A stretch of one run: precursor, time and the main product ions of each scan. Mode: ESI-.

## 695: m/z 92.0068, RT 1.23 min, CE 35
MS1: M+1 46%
mz;int
77.3327;99.67
81.1445;93.80
81.6775;100.00
88.1151;95.43

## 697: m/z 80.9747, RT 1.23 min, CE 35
mz;int
52.7753;95.26
62.5560;90.87
63.5623;89.94
66.9618;89.75
67.5126;100.00

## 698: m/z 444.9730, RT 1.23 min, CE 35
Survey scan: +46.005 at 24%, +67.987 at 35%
mz;int
78.9586;100.00
134.0468;46.56
149.9780;42.14
149.9974;54.83
163.8916;29.93
176.0769;27.05
177.7809;30.20
178.8832;35.82
180.8997;30.15
186.8511;33.72
189.0108;30.15
196.8941;75.20
234.2419;28.83
328.0283;27.88
347.0595;38.92
398.2895;29.25
400.9825;93.51

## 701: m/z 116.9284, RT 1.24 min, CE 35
mz;int
73.0289;5.95
99.9255;100.00
116.9282;70.46

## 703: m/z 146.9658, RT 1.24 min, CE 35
mz;int
61.9881;100.00

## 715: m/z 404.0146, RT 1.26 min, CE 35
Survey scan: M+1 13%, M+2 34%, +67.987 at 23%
mz;int
57.9013;11.85
59.0846;11.26
60.9628;14.10
67.9495;12.48
78.9588;100.00
88.9744;12.49
96.9596;18.02
96.9692;23.89
107.0033;11.23
115.1485;14.04
134.0468;24.43
149.9895;20.25
150.0025;20.40
315.6643;15.06
332.8946;14.11
346.0555;85.79
389.1333;13.28

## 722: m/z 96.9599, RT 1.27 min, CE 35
mz;int
78.9587;100.00
79.9570;45.36
96.9598;92.09

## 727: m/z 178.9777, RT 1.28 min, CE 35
mz;int
90.9978;100.00
111.0191;15.28
134.9875;87.45
178.9766;16.52

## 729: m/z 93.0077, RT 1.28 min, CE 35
mz;int
54.2912;98.10
55.2697;100.00
71.9428;97.80

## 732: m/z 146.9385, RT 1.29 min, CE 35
mz;int
61.9881;100.00

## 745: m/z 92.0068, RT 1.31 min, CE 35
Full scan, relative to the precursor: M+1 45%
mz;int
53.6271;92.04
53.9076;100.00
60.8804;95.65
63.8203;87.84
66.9277;99.32
90.2888;94.53

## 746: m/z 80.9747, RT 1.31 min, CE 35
mz;int
63.8528;98.29
64.0620;92.33
68.2841;100.00
69.3131;88.43

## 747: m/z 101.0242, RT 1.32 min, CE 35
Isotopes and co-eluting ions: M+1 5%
mz;int
55.1983;100.00
57.2415;88.96
61.0119;86.77
62.4333;91.46
68.4484;93.21
77.1758;95.85

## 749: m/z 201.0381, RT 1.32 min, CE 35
mz;int
53.0153;34.84
57.8986;36.52
61.9880;54.64
89.0239;100.00
149.9907;47.44
150.0032;67.19
150.0152;42.07

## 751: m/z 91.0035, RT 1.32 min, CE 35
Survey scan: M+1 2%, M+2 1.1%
mz;int
50.7477;74.61
57.1472;100.00
57.3654;71.63
59.2233;68.75
61.7156;97.80
75.1807;67.72

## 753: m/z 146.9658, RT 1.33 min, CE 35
mz;int
61.9881;100.00
129.0191;3.99

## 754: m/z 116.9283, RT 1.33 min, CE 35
mz;int
73.0290;5.12
99.9254;100.00
116.9282;80.22

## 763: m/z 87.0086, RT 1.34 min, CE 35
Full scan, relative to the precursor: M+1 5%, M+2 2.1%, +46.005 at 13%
mz;int
67.2054;91.41
77.4717;100.00
82.6960;87.60

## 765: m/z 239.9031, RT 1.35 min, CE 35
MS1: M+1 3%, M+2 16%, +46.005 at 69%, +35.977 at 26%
mz;int
58.9752;91.80
179.9256;100.00
214.2589;84.38
220.2077;97.07

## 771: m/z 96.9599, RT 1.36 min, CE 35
mz;int
78.9587;88.77
79.9570;52.98
96.9598;100.00

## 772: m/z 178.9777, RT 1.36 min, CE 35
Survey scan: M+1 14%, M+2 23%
mz;int
51.8290;14.86
62.4342;12.23
73.0913;14.21
74.5110;15.56
90.9977;100.00
106.6311;13.28
127.6513;14.14
128.3090;14.17
134.9877;93.51
173.5417;38.21

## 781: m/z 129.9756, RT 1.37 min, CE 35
mz;int
61.9881;100.00

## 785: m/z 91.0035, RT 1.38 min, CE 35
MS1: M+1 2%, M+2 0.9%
mz;int
55.7015;89.01
56.1414;97.90
60.5686;85.60
73.2800;88.53
74.6502;91.99
76.5539;100.00
81.5397;95.12
83.3892;84.91

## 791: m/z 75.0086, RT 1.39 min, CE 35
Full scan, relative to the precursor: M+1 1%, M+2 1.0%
mz;int
51.2081;11.02
59.5089;8.53
75.0085;100.00

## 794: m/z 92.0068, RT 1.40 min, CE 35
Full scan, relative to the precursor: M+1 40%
mz;int
58.4245;98.63
62.1751;100.00
69.9175;88.33
86.2969;88.87
87.6768;93.70

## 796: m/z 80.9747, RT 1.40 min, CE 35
mz;int
51.1477;88.57
52.6479;97.66
52.7258;88.96
53.4576;86.62
54.5022;78.86
56.1252;81.88
56.6259;87.45
62.2566;89.79
75.9299;100.00
78.1352;90.14

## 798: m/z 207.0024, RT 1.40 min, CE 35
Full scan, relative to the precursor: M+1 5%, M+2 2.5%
mz;int
51.0066;4.05
51.9688;4.07
54.0647;3.81
61.9881;100.00
73.9456;7.81
75.0029;19.21
101.9406;18.86
118.9927;34.57
121.1256;3.46
122.0246;7.68
125.8726;10.66
127.8699;19.69
130.8519;3.70
132.0145;4.35
145.9303;5.87
162.8387;6.38
162.9824;25.02

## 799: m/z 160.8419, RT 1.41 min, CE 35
mz;int
50.2603;29.10
52.6732;39.58
52.6790;31.69
53.2613;30.05
56.1598;32.01
57.3386;34.25
78.7893;36.01
114.7237;29.79
160.8418;100.00

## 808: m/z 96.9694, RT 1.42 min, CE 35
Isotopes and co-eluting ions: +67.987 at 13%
mz;int
78.9587;100.00
79.9570;58.85

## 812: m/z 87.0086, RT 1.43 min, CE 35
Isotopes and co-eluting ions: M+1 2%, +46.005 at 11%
mz;int
50.7152;77.25
51.1806;79.05
58.1333;100.00
61.0501;80.62
66.1181;79.35
67.2943;73.54
71.5893;94.53
75.7577;83.06
83.1059;97.07

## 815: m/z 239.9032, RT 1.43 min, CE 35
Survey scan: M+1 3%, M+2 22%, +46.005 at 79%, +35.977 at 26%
mz;int
59.7879;77.98
61.3787;81.88
62.7879;75.88
93.1277;88.33
101.7101;66.50
107.3959;77.20
109.3878;76.95
113.8196;77.10
117.7241;75.29
147.4145;84.42
174.5333;100.00
214.5421;77.29

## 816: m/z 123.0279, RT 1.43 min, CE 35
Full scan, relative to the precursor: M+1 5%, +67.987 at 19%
mz;int
50.5896;88.38
50.6517;90.23
59.7044;96.44
78.7601;99.22
86.0813;98.00
94.7826;100.00

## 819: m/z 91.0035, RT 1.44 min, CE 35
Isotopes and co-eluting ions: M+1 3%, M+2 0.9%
mz;int
50.1192;88.18
51.0858;87.21
52.8773;76.86
53.2412;100.00
53.5030;79.69
79.2464;79.69

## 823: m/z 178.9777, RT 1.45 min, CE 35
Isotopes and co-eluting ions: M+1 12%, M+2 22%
mz;int
69.9407;11.13
85.0425;13.01
90.9977;99.02
101.0728;13.45
134.9877;100.00
158.9371;12.57
163.0868;11.76

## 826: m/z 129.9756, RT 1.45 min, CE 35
mz;int
61.9881;100.00

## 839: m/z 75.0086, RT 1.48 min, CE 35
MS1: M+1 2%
mz;int
54.7416;7.67
58.8707;7.35
62.0193;7.28
67.0538;7.45
69.0697;8.14
75.0085;100.00

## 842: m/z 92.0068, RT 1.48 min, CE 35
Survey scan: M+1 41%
mz;int
50.7862;74.22
52.2293;84.81
56.3393;94.97
57.5308;77.49
59.7150;77.88
63.1804;100.00

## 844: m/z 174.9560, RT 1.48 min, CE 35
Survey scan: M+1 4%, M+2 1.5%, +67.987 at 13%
mz;int
59.4753;7.10
60.6285;8.15
64.8893;7.64
75.2388;8.15
118.9659;100.00
127.5154;8.27
143.4043;7.03
146.9607;78.42
155.4959;7.49
173.2722;7.84

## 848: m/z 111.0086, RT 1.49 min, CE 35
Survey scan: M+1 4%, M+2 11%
mz;int
51.2080;89.50
52.6581;81.74
55.0903;82.42
59.1825;89.65
59.8985;74.71
63.7758;75.83
65.3052;79.49
65.3074;80.81
68.1645;82.47
70.5025;81.01
72.5163;72.71
76.4290;84.86
85.3610;85.25
86.9398;91.06
90.7083;100.00

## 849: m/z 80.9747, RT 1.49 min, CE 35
mz;int
50.5418;90.87
68.8723;89.84
70.8526;83.40
77.9089;100.00
78.1431;91.31
78.4054;93.21

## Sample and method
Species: Vibrio cholerae
Mass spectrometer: Thermo Fusion Orbitrap
Material: bacterial cells
Strain: N16961 background
Method: rp neg
Run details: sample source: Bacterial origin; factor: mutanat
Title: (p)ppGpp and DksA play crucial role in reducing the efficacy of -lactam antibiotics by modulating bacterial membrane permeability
